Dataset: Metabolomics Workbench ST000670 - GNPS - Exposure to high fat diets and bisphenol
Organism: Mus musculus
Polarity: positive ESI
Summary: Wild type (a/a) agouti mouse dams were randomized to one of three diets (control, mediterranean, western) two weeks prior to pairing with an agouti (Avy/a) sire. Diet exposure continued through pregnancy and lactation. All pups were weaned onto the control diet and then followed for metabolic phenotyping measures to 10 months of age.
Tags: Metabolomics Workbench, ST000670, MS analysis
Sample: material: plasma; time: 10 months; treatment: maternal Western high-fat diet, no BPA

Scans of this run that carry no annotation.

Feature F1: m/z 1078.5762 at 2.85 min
#mz	rel. int.
119.0851	6
307.1171	3
397.1998	6
411.1805	3
513.3539	11
531.2734	100
548.3007	7
589.3251	2
636.3807	3
637.3445	21
654.1761	4
696.1816	2
696.4182	61
1078.5665	18

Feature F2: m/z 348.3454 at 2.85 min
#mz	rel. int.
69.0712	3
113.0583	3
313.2717	38
331.2717	22
348.3430	100

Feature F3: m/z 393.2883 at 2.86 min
#mz	rel. int.
149.0252	28
150.0253	15
151.0300	11
168.0397	6
177.1711	5
247.2429	29
265.2519	62
283.2623	7
339.2914	100
357.2997	88
363.3112	15
374.3230	20
374.3604	6
393.2938	13

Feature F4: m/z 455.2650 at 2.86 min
#mz	rel. int.
149.0231	29
150.0271	16
247.2403	13
265.2505	53
265.2647	25
339.2209	65
339.2902	100
357.2994	67
363.3076	16
374.3252	12
393.2984	40
395.2435	13
414.2703	13
455.2660	31

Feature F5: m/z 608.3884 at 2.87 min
#mz	rel. int.
125.0005	2
184.0735	42
263.1259	3
397.2013	5
411.1772	3
414.2901	2
510.3551	1
510.3926	10
531.2712	26
548.3606	2
569.2289	16
569.3452	1
608.3900	100

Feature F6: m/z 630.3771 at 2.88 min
#mz	rel. int.
100.1120	4
119.0850	4
184.0735	38
397.2078	2
510.4013	7
531.2722	21
569.2260	11
608.3915	100
630.3776	18

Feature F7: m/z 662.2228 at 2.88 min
#mz	rel. int.
184.0734	15
442.2833	3
447.3145	6
510.3741	3
531.2727	29
569.2253	8
571.3160	3
608.3912	100
616.1897	2
617.1788	21
630.1734	4
630.3536	3
630.3797	26
662.2245	77

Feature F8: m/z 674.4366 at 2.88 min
#mz	rel. int.
184.0731	25
531.2750	1
552.2537	1
555.1672	1
557.1546	1
608.3898	4
614.1814	19
616.1774	9
617.1769	2
630.3784	1
662.2250	6
662.4333	1
674.4393	100

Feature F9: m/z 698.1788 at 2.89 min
#mz	rel. int.
184.0733	15
521.1379	7
594.1683	6
612.1855	3
614.1800	19
616.1781	11
626.1661	2
638.1586	3
639.3522	2
656.1686	71
674.2367	5
674.4352	100
698.1784	31

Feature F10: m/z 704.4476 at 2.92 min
#mz	rel. int.
184.0739	29
461.3241	2
521.3857	5
585.3156	3
622.3412	2
622.4073	100
645.3776	5
704.4491	42

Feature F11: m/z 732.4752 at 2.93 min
#mz	rel. int.
184.0737	27
363.3039	1
461.3214	3
521.3823	5
585.3173	2
614.1816	8
616.1835	2
617.1820	2
622.4071	21
645.3726	8
672.2349	2
674.4359	3
704.4475	44
732.4798	100

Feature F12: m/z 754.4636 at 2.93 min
#mz	rel. int.
184.0735	18
521.3766	3
614.1772	11
622.4050	7
645.3783	2
674.4316	2
695.3867	3
704.4442	13
732.4815	100
754.4611	34

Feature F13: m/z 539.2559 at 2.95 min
#mz	rel. int.
104.1098	10
159.0804	29
184.0729	88
185.0766	12
355.3190	13
413.2691	13
450.3320	8
466.3320	11
468.3404	9
478.3302	13
496.3394	100
496.4196	9
521.3813	25
539.2529	46

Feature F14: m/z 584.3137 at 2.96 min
#mz	rel. int.
159.0800	15
175.0146	3
184.0738	17
185.0766	5
231.0769	4
355.3178	4
468.3426	3
483.1837	6
496.3406	22
521.3859	10
538.3869	4
539.2546	50
539.3895	100
584.3166	25

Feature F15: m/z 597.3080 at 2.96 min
#mz	rel. int.
59.0635	17
159.0809	28
184.0732	13
483.1964	22
496.3411	19
521.3757	14
537.2994	6
538.3904	11
539.2562	77
539.3894	100
584.3121	76
584.3766	7
584.4330	12
597.3062	98

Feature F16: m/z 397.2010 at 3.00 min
#mz	rel. int.
107.0825	4
115.0587	5
119.0848	76
133.0627	10
135.0814	10
145.1010	3
157.0992	3
173.0436	6
184.0749	7
263.1267	26
292.9796	3
379.3016	3
380.2010	3
397.1974	100

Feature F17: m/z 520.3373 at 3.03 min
#mz	rel. int.
104.1137	4
104.1231	3
129.0997	5
184.0711	27
478.3217	9
478.3848	52
502.3239	15
520.3378	100

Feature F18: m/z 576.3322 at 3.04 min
#mz	rel. int.
119.0856	45
133.0646	7
263.1273	9
307.1176	3
397.1991	10
411.1772	5
419.1852	3
531.2720	100
553.2547	77
553.4022	2
576.3288	34

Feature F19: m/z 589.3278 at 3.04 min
#mz	rel. int.
59.0627	54
119.0850	7
133.0634	6
235.1495	2
263.1281	11
307.1153	2
397.1967	9
411.1784	7
531.2729	100
553.2520	40
576.3275	32
589.3216	98

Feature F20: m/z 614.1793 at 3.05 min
#mz	rel. int.
263.1316	4
397.2008	7
531.2704	54
553.2564	24
554.2538	2
576.3284	18
589.3231	100
589.3702	2
614.1761	33

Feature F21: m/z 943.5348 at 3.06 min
#mz	rel. int.
413.2644	43
553.2151	2
553.2518	100
616.1714	3
617.1716	2
637.3001	4
883.4797	2
943.5263	44

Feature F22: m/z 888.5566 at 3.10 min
#mz	rel. int.
165.0908	10
184.0726	9
429.3725	1
431.3862	37
506.3585	2
607.4200	5
624.4457	16
694.4226	2
830.5553	3
852.5338	3
870.5494	10
888.5555	100

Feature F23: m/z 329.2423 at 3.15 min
#mz	rel. int.
59.0641	4
123.1199	3
229.1073	6
233.0350	2
233.0454	9
251.0419	3
310.1789	7
327.0811	17
327.0993	5
327.2880	90
329.2430	100

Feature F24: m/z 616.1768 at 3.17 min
#mz	rel. int.
184.0733	9
367.2810	1
413.2664	6
498.1481	1
534.3912	1
543.1458	1
552.4001	20
557.1634	10
614.2047	1
616.1765	100

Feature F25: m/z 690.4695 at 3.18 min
#mz	rel. int.
184.0727	33
552.3925	2
616.1734	16
617.1758	5
618.1805	32
629.3997	7
630.4863	4
678.2355	2
678.4685	100
690.4689	28

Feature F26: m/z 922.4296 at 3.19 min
#mz	rel. int.
367.2828	61
521.1406	3
594.1688	5
612.1765	2
626.1586	1
638.1583	5
651.5419	3
656.1688	59
678.4717	3
690.4670	2
711.4673	4
711.5732	5
922.4305	100

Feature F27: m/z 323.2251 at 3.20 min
#mz	rel. int.
56.9639	50
56.9713	100

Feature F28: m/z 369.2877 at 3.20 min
#mz	rel. int.
299.1787	4
302.3116	2
323.1405	2
341.2370	34
359.2484	23
369.2881	100

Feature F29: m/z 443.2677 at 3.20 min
#mz	rel. int.
309.2072	5
323.2208	11
327.2223	26
341.2349	69
345.2191	5
345.2331	16
355.2548	3
359.2480	60
369.2893	100
383.2515	19
383.2780	3
401.2550	9
401.2928	2
443.2688	40

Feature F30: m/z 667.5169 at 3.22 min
#mz	rel. int.
184.0735	34
219.1732	24
327.2207	9
341.2367	10
345.2334	5
359.2478	6
574.3875	5
580.3899	3
597.4024	28
607.4997	13
664.1595	4
664.4544	100
665.3852	4
667.5192	73
